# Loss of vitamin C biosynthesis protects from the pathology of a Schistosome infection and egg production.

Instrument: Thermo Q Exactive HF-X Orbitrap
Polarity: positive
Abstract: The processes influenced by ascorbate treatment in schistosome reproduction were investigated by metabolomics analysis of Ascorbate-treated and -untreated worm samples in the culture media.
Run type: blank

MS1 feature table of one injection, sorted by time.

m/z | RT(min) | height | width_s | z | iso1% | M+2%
316.211 | 6.29 | 2.2e5 | 10 | - | - | -
157.170 | 6.29 | 1.8e5 | 9 | - | - | -
224.127 | 6.31 | 2.1e5 | 17 | - | - | -
369.121 | 6.31 | 1.0e5 | 18 | - | - | -
166.097 | 6.31 | 8.9e4 | 7 | - | - | -
213.159 | 6.33 | 1.2e5 | 31 | - | - | -
115.742 | 6.33 | 1.2e5 | 9 | - | - | -
94.065 | 6.33 | 7.5e4 | 9 | - | - | -
98.096 | 6.35 | 1.5e6 | 16 | - | - | -
194.117 | 6.35 | 1.2e6 | 11 | - | - | -
244.190 | 6.35 | 7.5e5 | 9 | - | - | -
239.100 | 6.35 | 3.8e5 | 9 | - | - | -
114.073 | 6.35 | 1.5e5 | 46 | - | - | -
143.081 | 6.35 | 1.5e5 | 15 | - | - | -
239.120 | 6.35 | 1.2e5 | 10 | - | - | -
332.330 | 6.35 | 9.4e4 | 10 | - | - | -
126.102 | 6.35 | 8.0e4 | 5 | - | - | -
239.148 | 6.35 | 7.5e4 | 26 | - | - | -
116.106 | 6.37 | 5.7e5 | 16 | - | - | -
130.162 | 6.37 | 3.1e5 | 7 | - | - | -
172.133 | 6.37 | 2.0e5 | 6 | - | - | -
118.089 | 6.37 | 1.9e5 | 22 | - | - | -
114.055 | 6.37 | 1.7e5 | 46 | - | - | -
158.092 | 6.37 | 1.6e5 | 17 | - | - | -
357.002 | 6.37 | 1.6e5 | 22 | - | - | -
155.154 | 6.37 | 1.4e5 | 9 | - | - | -
154.159 | 6.37 | 1.4e5 | 7 | - | - | -
356.163 | 6.37 | 1.3e5 | 11 | - | - | -
180.138 | 6.37 | 1.2e5 | 5 | - | - | -
341.028 | 6.37 | 1.2e5 | 18 | - | - | -
172.169 | 6.37 | 7.7e4 | 6 | - | - | -
238.135 | 6.37 | 7.1e4 | 6 | - | - | -
118.122 | 6.39 | 1.5e6 | 5 | - | - | -
84.081 | 6.39 | 3.5e5 | 17 | - | - | -
450.191 | 6.39 | 3.2e5 | 8 | - | - | -
128.106 | 6.39 | 2.3e5 | 7 | - | - | -
372.215 | 6.39 | 1.8e5 | 5 | - | - | -
192.138 | 6.39 | 1.4e5 | 8 | - | - | -
112.075 | 6.39 | 9.2e4 | 11 | - | - | -
240.083 | 6.39 | 8.7e4 | 5 | - | - | -
302.113 | 6.41 | 5.0e5 | 11 | - | - | -
360.178 | 6.41 | 2.8e5 | 8 | - | - | -
454.301 | 6.41 | 1.2e5 | 9 | - | - | -
156.042 | 6.41 | 1.1e5 | 14 | - | - | -
351.205 | 6.43 | 9.9e5 | 10 | - | - | -
515.159 | 6.43 | 3.6e5 | 6 | - | - | -
239.176 | 6.43 | 3.1e5 | 13 | - | - | -
737.284 | 6.43 | 3.0e5 | 6 | - | - | -
559.123 | 6.43 | 2.8e5 | 13 | - | - | -
126.055 | 6.43 | 1.9e5 | 8 | - | - | -
710.272 | 6.43 | 1.5e5 | 3 | - | - | -
759.266 | 6.43 | 1.5e5 | 8 | - | - | -
302.101 | 6.43 | 1.3e5 | 13 | - | - | -
299.043 | 6.45 | 1.2e6 | 17 | 1 | 14 | 9
521.167 | 6.45 | 4.5e5 | 9 | - | - | -
318.078 | 6.45 | 2.6e5 | 13 | - | - | -
315.017 | 6.45 | 2.2e5 | 18 | - | - | -
537.140 | 6.45 | 2.2e5 | 10 | - | - | -
252.049 | 6.45 | 1.9e5 | 14 | - | - | -
239.096 | 6.45 | 1.8e5 | 15 | - | - | -
88.021 | 6.45 | 1.3e5 | 48 | - | - | -
283.069 | 6.47 | 1.3e6 | 19 | 1 | 16 | -
102.127 | 6.47 | 7.3e5 | 6 | - | - | -
123.116 | 6.47 | 3.2e5 | 10 | - | - | -
543.149 | 6.47 | 2.4e5 | 11 | - | - | -
472.174 | 6.47 | 2.3e5 | 13 | - | - | -
300.471 | 6.47 | 1.9e5 | 8 | - | - | -
90.091 | 6.48 | 8.8e5 | 9 | - | - | -
170.153 | 6.48 | 5.2e5 | 5 | - | - | -
239.111 | 6.48 | 5.2e5 | 14 | - | - | -
356.220 | 6.48 | 3.4e5 | 5 | - | - | -
263.083 | 6.48 | 3.0e5 | 15 | - | - | -
239.173 | 6.48 | 2.9e5 | 11 | - | - | -
117.785 | 6.48 | 2.0e5 | 6 | - | - | -
266.199 | 6.48 | 1.8e5 | 6 | - | - | -
251.054 | 6.48 | 1.6e5 | 22 | - | - | -
242.104 | 6.48 | 1.1e5 | 19 | - | - | -
77.880 | 6.48 | 8.4e4 | 14 | - | - | -
162.129 | 6.50 | 8.1e5 | 6 | - | - | -
115.123 | 6.50 | 4.6e5 | 6 | - | - | -
127.123 | 6.50 | 2.2e5 | 6 | - | - | -
352.209 | 6.50 | 2.1e5 | 7 | - | - | -
84.064 | 6.50 | 2.1e5 | 60 | - | - | -
240.104 | 6.50 | 1.4e5 | 10 | - | - | -
77.869 | 6.50 | 1.1e5 | 23 | - | - | -
77.812 | 6.50 | 1.1e5 | 10 | - | - | -
261.075 | 6.50 | 9.6e4 | 6 | - | - | -
207.136 | 6.52 | 1.9e5 | 9 | - | - | -
385.152 | 6.52 | 1.2e5 | 18 | - | - | -
113.085 | 6.54 | 7.2e5 | 8 | - | - | -
113.110 | 6.54 | 6.9e5 | 6 | - | - | -
101.107 | 6.54 | 3.1e5 | 5 | - | - | -
113.117 | 6.54 | 1.6e5 | 6 | - | - | -
195.031 | 6.54 | 1.4e5 | 15 | - | - | -
152.047 | 6.54 | 1.2e5 | 8 | - | - | -
133.031 | 6.54 | 9.4e4 | 6 | - | - | -
111.091 | 6.56 | 4.3e5 | 9 | - | - | -
166.051 | 6.56 | 4.1e5 | 7 | - | - | -
205.998 | 6.56 | 8.7e4 | 9 | - | - | -
108.080 | 6.56 | 8.4e4 | 7 | - | - | -
